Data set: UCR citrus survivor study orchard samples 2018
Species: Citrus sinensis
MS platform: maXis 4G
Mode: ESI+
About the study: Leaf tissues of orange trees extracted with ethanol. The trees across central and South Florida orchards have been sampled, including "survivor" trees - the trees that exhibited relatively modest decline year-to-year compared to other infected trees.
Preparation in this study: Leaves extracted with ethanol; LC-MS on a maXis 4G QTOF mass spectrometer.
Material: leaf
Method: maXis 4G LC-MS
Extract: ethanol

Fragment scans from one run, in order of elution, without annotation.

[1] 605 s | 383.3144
m/z = 383.314 313.143 257.079 203.032 314.149 271.098 381.291 293.110 381.220 332.940 255.100 283.092 185.125 272.104 381.184 145.099 325.143 111.085 295.150 124.119 338.240 347.330 163.145 193.079 255.123 260.030 189.160 218.086
Relative intensity = 1.000 0.138 0.050 0.034 0.029 0.025 0.020 0.017 0.016 0.016 0.014 0.013 0.013 0.012 0.012 0.012 0.012 0.012 0.011 0.010 0.010 0.010 0.010 0.010 0.010 0.010 0.010 0.010

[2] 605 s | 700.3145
m/z = 700.310 460.226 461.231 505.216 520.253 591.254 445.203 559.229 592.274 506.221 575.505 492.255 489.229 519.233 229.086 446.207 434.251 493.245 531.234 477.231 488.219 521.251 441.106 459.219 462.229 431.190 487.216 533.252
Relative intensity = 1.000 0.714 0.428 0.295 0.287 0.269 0.258 0.245 0.186 0.167 0.165 0.164 0.122 0.111 0.109 0.101 0.099 0.099 0.099 0.097 0.091 0.091 0.083 0.082 0.081 0.071 0.069 0.062

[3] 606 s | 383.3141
m/z = 383.315 313.146 381.302 257.080 381.192 271.097 215.037 215.072 314.152 111.084 151.145 229.083 281.077 297.147 163.071 371.101 272.943 285.124 285.232 159.114 165.128 342.192 371.215 245.083 109.099 165.063 179.099 322.166
Relative intensity = 1.000 0.225 0.117 0.082 0.051 0.034 0.027 0.027 0.025 0.020 0.017 0.017 0.017 0.017 0.015 0.015 0.015 0.014 0.014 0.013 0.013 0.013 0.013 0.013 0.012 0.012 0.012 0.012

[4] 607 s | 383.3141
m/z = 383.313 313.145 381.300 314.145 339.167 215.041 381.191 259.093 245.087 271.102 359.190 257.079 123.041 137.055 173.062 190.995 190.006 311.012 179.106 315.159 161.127 255.067 256.133 187.144 243.064 313.085 142.976 165.165
Relative intensity = 1.000 0.769 0.599 0.189 0.096 0.092 0.086 0.080 0.076 0.076 0.075 0.073 0.068 0.067 0.054 0.054 0.048 0.046 0.042 0.042 0.039 0.038 0.038 0.037 0.037 0.037 0.034 0.034

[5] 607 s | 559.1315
m/z = 559.131 145.103 281.084 223.069 521.302 299.063 557.297 371.160 295.151 417.188 245.119 557.337 153.054 480.809 347.113 417.246 81.029 149.095 179.106 557.447 95.084 194.995 217.190 261.124 298.069 310.152 469.164 512.980
Relative intensity = 1.000 0.102 0.101 0.090 0.089 0.071 0.069 0.064 0.062 0.061 0.059 0.059 0.058 0.058 0.057 0.057 0.055 0.055 0.055 0.055 0.054 0.054 0.054 0.054 0.054 0.054 0.054 0.054

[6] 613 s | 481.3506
m/z = 481.352 251.068 479.344 269.081 438.318 252.070 433.358 475.418 412.316 439.355 255.227 478.352 169.092 151.040 247.145 447.321 201.862 349.266 465.321 250.960 278.256 405.385 97.100 86.079 184.946 203.066 165.132 170.006
Relative intensity = 1.000 0.590 0.410 0.166 0.153 0.105 0.105 0.090 0.088 0.087 0.085 0.085 0.081 0.079 0.079 0.076 0.074 0.072 0.072 0.069 0.069 0.069 0.067 0.065 0.065 0.065 0.063 0.063

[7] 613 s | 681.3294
m/z = 575.266 635.292 636.279 679.459 447.259 678.587 302.108 502.242 604.248 650.427 480.327 381.295 410.198 460.184 604.461 678.953 678.445 343.103 501.249 229.085 321.146 344.055 527.091 282.093 423.287 123.042 341.108 353.226
Relative intensity = 1.000 0.884 0.492 0.488 0.326 0.240 0.236 0.236 0.236 0.229 0.217 0.209 0.202 0.202 0.198 0.198 0.190 0.171 0.171 0.167 0.167 0.167 0.167 0.163 0.159 0.155 0.155 0.155

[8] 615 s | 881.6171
m/z = 881.617 381.295 194.075 162.905 879.429 316.124 345.145 349.163 271.114 184.074 290.981 509.239 278.997 181.086 127.047 548.505 681.384 126.054 314.167 356.115 561.199 117.068 393.724 633.609 865.552 879.128 264.268 400.323
Relative intensity = 1.000 0.036 0.032 0.029 0.028 0.027 0.026 0.026 0.025 0.024 0.024 0.024 0.023 0.022 0.022 0.022 0.022 0.020 0.019 0.019 0.019 0.019 0.019 0.019 0.019 0.019 0.018 0.018

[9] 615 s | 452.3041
m/z = 452.305 382.306 411.116 431.365 221.231 111.117 109.100 229.089 449.387 450.307 244.135 302.265 163.143 413.350 445.299 404.257 131.061 279.101 395.332 121.101 290.069 263.115 123.118 198.024 443.355 125.139 271.232 409.249
Relative intensity = 1.000 0.365 0.242 0.194 0.177 0.168 0.162 0.162 0.162 0.157 0.148 0.140 0.137 0.134 0.131 0.128 0.122 0.122 0.120 0.114 0.114 0.111 0.108 0.108 0.108 0.105 0.105 0.105

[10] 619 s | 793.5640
m/z = 793.562 481.378 569.296 635.289 110.944 479.118 295.837 90.977 463.141 181.123 230.139 471.343 269.175 486.342 751.460 441.233 506.988 181.078 183.041 184.980 191.009 210.043 219.050 269.077 402.989 485.201 791.536 187.088
Relative intensity = 1.000 0.068 0.040 0.037 0.033 0.033 0.032 0.031 0.031 0.031 0.031 0.031 0.030 0.030 0.030 0.029 0.029 0.028 0.028 0.028 0.028 0.028 0.028 0.028 0.028 0.028 0.028 0.028

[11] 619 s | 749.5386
m/z = 749.537 496.302 747.502 570.298 430.183 295.117 299.089 497.312 307.223 425.225 404.257 411.176 747.566 521.342 732.576 746.620 259.097 327.314 334.218 459.251 463.247 445.354 535.408 566.474 586.352 632.810 88.051 263.048
Relative intensity = 1.000 0.013 0.013 0.013 0.012 0.011 0.011 0.010 0.008 0.008 0.008 0.008 0.008 0.008 0.008 0.008 0.007 0.007 0.007 0.007 0.007 0.007 0.007 0.007 0.007 0.007 0.007 0.007

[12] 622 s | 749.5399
m/z = 749.538 307.238 335.253 135.117 585.447 308.237 259.100 747.485 121.102 163.148 173.136 747.444 397.125 107.087 133.104 201.170 272.103 353.173 746.347 225.053 188.960 583.209 211.096 242.079 425.232 149.141 377.171 337.270
Relative intensity = 1.000 0.088 0.088 0.073 0.068 0.044 0.042 0.042 0.041 0.037 0.036 0.034 0.033 0.032 0.032 0.032 0.032 0.032 0.032 0.032 0.031 0.030 0.030 0.030 0.029 0.028 0.028 0.027

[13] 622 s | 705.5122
m/z = 705.514 259.099 281.084 576.504 349.136 474.755 462.782 364.180 703.381 575.516 89.064 202.078 381.293 451.161 424.190 594.255 455.494 527.214 317.261 377.126 383.168 292.279 487.892 510.317 193.080 564.888 581.453 703.478
Relative intensity = 1.000 0.027 0.023 0.017 0.016 0.010 0.009 0.009 0.009 0.009 0.008 0.008 0.008 0.008 0.008 0.008 0.007 0.007 0.007 0.007 0.007 0.007 0.007 0.007 0.007 0.007 0.007 0.007

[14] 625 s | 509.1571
m/z = 281.078 251.068 282.085 299.094 507.386 195.098 269.083 137.100 392.195 240.028 207.061 230.144 402.965 228.999 422.316 507.313 229.079 295.835 205.083 221.119 341.189 467.359 283.943 285.110 85.063 506.295 261.226 284.028
Relative intensity = 1.000 0.492 0.184 0.151 0.097 0.096 0.076 0.065 0.065 0.063 0.062 0.062 0.059 0.057 0.057 0.057 0.056 0.056 0.054 0.054 0.054 0.051 0.049 0.049 0.048 0.048 0.046 0.046

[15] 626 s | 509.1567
m/z = 281.082 251.069 465.333 252.077 282.080 229.086 507.377 249.155 467.349 468.318 507.320 493.333 446.127 299.095 371.102 506.323 186.138 316.031 256.264 300.094 283.276 286.041 107.083 188.079 121.106 164.093 251.138 252.136
Relative intensity = 1.000 0.700 0.148 0.122 0.110 0.100 0.090 0.084 0.081 0.076 0.074 0.073 0.072 0.069 0.068 0.055 0.054 0.054 0.053 0.051 0.049 0.049 0.047 0.047 0.044 0.044 0.044 0.044

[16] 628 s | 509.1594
m/z = 281.079 251.067 282.081 299.086 506.387 507.397 507.341 280.126 467.355 151.117 183.097 300.102 381.232 85.100 507.239 420.361 109.097 123.080 177.021 273.148 101.060 145.015 267.088 321.215 438.083 89.058 117.962 271.031
Relative intensity = 1.000 0.558 0.227 0.209 0.168 0.116 0.104 0.096 0.088 0.083 0.083 0.075 0.075 0.069 0.067 0.065 0.064 0.064 0.062 0.062 0.060 0.060 0.059 0.059 0.059 0.057 0.057 0.057

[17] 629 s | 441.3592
m/z = 441.360 439.345 191.182 121.103 439.233 83.082 107.084 439.310 201.165 421.373 137.055 209.156 396.878 403.187 79.056 138.136 135.118 187.026 135.080 263.214 227.132 425.374 161.104 418.041 179.175 407.232 282.227 163.150
Relative intensity = 1.000 0.084 0.084 0.054 0.052 0.048 0.047 0.047 0.041 0.040 0.037 0.035 0.035 0.032 0.031 0.031 0.031 0.031 0.030 0.030 0.029 0.029 0.028 0.028 0.028 0.028 0.027 0.026

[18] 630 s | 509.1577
m/z = 281.076 251.070 133.084 507.426 299.089 141.166 177.117 239.159 269.093 506.339 282.078 97.101 255.119 280.134 252.069 393.113 113.134 155.185 507.374 507.293 349.134 283.158 123.117 169.099 264.074 124.923 402.111 488.355
Relative intensity = 1.000 0.347 0.188 0.176 0.141 0.085 0.080 0.076 0.072 0.071 0.070 0.061 0.057 0.050 0.049 0.049 0.046 0.046 0.046 0.045 0.044 0.042 0.041 0.040 0.039 0.038 0.038 0.038

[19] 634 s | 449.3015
m/z = 183.042 155.011 447.422 185.047 449.301 447.293 315.069 447.329 391.325 327.150 433.333 116.996 360.278 125.090 175.956 387.264 113.971 263.141 387.317 247.098 411.323 446.364 256.014 295.938 239.181 288.094 405.171 439.169
Relative intensity = 1.000 0.348 0.232 0.208 0.173 0.152 0.137 0.134 0.128 0.125 0.122 0.116 0.116 0.113 0.113 0.113 0.110 0.110 0.110 0.104 0.104 0.104 0.101 0.101 0.098 0.098 0.098 0.098

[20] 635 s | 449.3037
m/z = 183.043 155.007 447.332 449.298 447.381 191.064 243.073 184.885 137.058 121.103 149.104 447.280 130.999 154.050 201.179 347.181 81.068 257.224 371.045 411.359 446.762 220.991 97.099 231.138 97.066 133.028 177.102 331.315
Relative intensity = 1.000 0.388 0.384 0.380 0.343 0.285 0.219 0.178 0.157 0.153 0.153 0.153 0.145 0.141 0.141 0.141 0.136 0.136 0.136 0.136 0.132 0.128 0.120 0.120 0.116 0.116 0.116 0.116

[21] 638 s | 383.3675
m/z = 313.144 383.369 257.085 147.115 314.151 315.144 109.102 381.197 381.308 93.068 161.132 201.165 271.095 297.020 273.262 99.043 125.133 253.255 364.317 276.181 285.106 145.100 251.083 343.118 111.116 165.163 227.173 284.083
Relative intensity = 1.000 0.462 0.262 0.217 0.161 0.125 0.100 0.100 0.084 0.083 0.077 0.074 0.074 0.072 0.068 0.065 0.065 0.065 0.065 0.061 0.061 0.059 0.059 0.059 0.058 0.058 0.058 0.058

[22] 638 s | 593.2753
m/z = 593.277 460.227 591.408 591.352 461.231 533.253 350.143 325.072 534.255 281.080 535.241 296.215 347.103 229.196 267.092 432.194 249.112 269.134 337.196 223.126 443.192 420.192 477.739 590.335 494.267 522.296 251.087 264.039
Relative intensity = 1.000 0.315 0.295 0.292 0.271 0.199 0.186 0.183 0.132 0.127 0.121 0.119 0.119 0.116 0.114 0.114 0.109 0.109 0.109 0.106 0.103 0.101 0.101 0.101 0.098 0.098 0.096 0.096

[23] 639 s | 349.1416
m/z = 349.137 176.070 229.193 347.175 95.084 135.078 116.974 243.067 155.145 137.068 165.165 306.085 145.965 244.070 295.227 335.184 201.165 176.967 289.114 319.292 337.067
Relative intensity = 1.000 0.092 0.090 0.090 0.083 0.074 0.072 0.067 0.065 0.062 0.060 0.058 0.055 0.055 0.055 0.053 0.051 0.046 0.046 0.030 0.030

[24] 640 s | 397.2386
m/z = 397.242 131.084 395.328 181.087 394.362 387.108 115.039 281.066 395.202 79.053 101.065 119.088 183.119 311.104 189.109 251.180 253.198 309.251 321.215 381.343 83.084 147.113 207.120 267.036 352.357 155.079 179.101 293.237
Relative intensity = 1.000 0.154 0.154 0.130 0.092 0.083 0.081 0.077 0.077 0.075 0.075 0.075 0.075 0.073 0.070 0.068 0.064 0.064 0.064 0.064 0.062 0.060 0.060 0.060 0.060 0.056 0.056 0.056

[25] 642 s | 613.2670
m/z = 613.266 526.260 553.249 425.198 369.209 177.055 527.256 554.243 370.217 426.205 409.206 462.214 497.217 498.263 596.248 452.228 569.268 378.188 405.169 409.156 483.245 437.199 453.228 451.210 353.312 236.130 470.265 397.197
Relative intensity = 1.000 0.321 0.213 0.168 0.110 0.077 0.075 0.074 0.062 0.057 0.045 0.045 0.044 0.042 0.039 0.037 0.036 0.035 0.034 0.034 0.033 0.032 0.032 0.032 0.031 0.030 0.030 0.030

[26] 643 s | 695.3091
m/z = 695.307 608.303 609.298 507.242 441.371 505.197 439.250 570.508 465.331 571.511 607.262 580.295 667.306 693.461 467.359 591.245 552.238 365.285 442.188 650.278 693.504 579.241 464.214 516.205 561.248 573.483 444.226 575.261
Relative intensity = 1.000 0.428 0.297 0.249 0.247 0.231 0.188 0.172 0.168 0.168 0.154 0.152 0.150 0.150 0.145 0.141 0.134 0.131 0.131 0.129 0.125 0.122 0.120 0.120 0.118 0.118 0.116 0.116

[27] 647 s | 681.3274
m/z = 635.287 636.298 575.269 679.316 576.270 573.233 487.214 243.074 536.502 563.262 678.957 554.519 678.502 209.078 634.282 546.239 502.220 146.116 212.150 450.305 471.208 249.104 517.231 282.283 635.220 490.202 679.196 459.214
Relative intensity = 1.000 0.602 0.535 0.430 0.388 0.371 0.343 0.329 0.287 0.255 0.255 0.241 0.234 0.206 0.199 0.196 0.182 0.175 0.164 0.164 0.164 0.161 0.161 0.157 0.157 0.150 0.150 0.147

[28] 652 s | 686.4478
m/z = 686.450 561.496 683.328 162.075 351.180 684.370 684.469 335.220 306.134 209.076 186.122 171.115 228.247 349.170 182.099 221.114 549.569 683.481 355.275 150.021 181.100 245.059 441.137 451.352 273.066 273.184 319.230 327.146
Relative intensity = 1.000 0.261 0.184 0.175 0.172 0.155 0.155 0.127 0.122 0.115 0.105 0.103 0.101 0.098 0.096 0.096 0.096 0.096 0.088 0.086 0.086 0.086 0.086 0.086 0.084 0.084 0.084 0.084

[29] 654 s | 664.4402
m/z = 664.438 661.428 661.472 333.208 403.186 177.112 661.958 409.258 345.238 662.426 661.330 457.204 243.171 407.362 522.456 662.545 607.059 533.270 536.214 516.276 298.177 377.010 191.111 532.271 178.093 335.123 430.263 435.148
Relative intensity = 1.000 0.201 0.198 0.142 0.131 0.114 0.105 0.100 0.091 0.090 0.082 0.077 0.076 0.069 0.065 0.064 0.061 0.060 0.060 0.058 0.054 0.054 0.052 0.052 0.051 0.051 0.051 0.051

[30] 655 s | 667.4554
m/z = 667.451 665.494 664.438 664.941 664.477 411.101 333.203 665.384 345.239 389.223 665.309 353.218 373.230 663.435 407.330 335.258 313.284 249.143 203.025 237.115 255.089 346.247 353.257 179.067 243.171 643.587 646.514 259.094
Relative intensity = 1.000 0.556 0.448 0.272 0.198 0.150 0.110 0.096 0.093 0.074 0.070 0.063 0.062 0.059 0.056 0.055 0.051 0.048 0.047 0.047 0.046 0.041 0.041 0.040 0.039 0.038 0.038 0.036
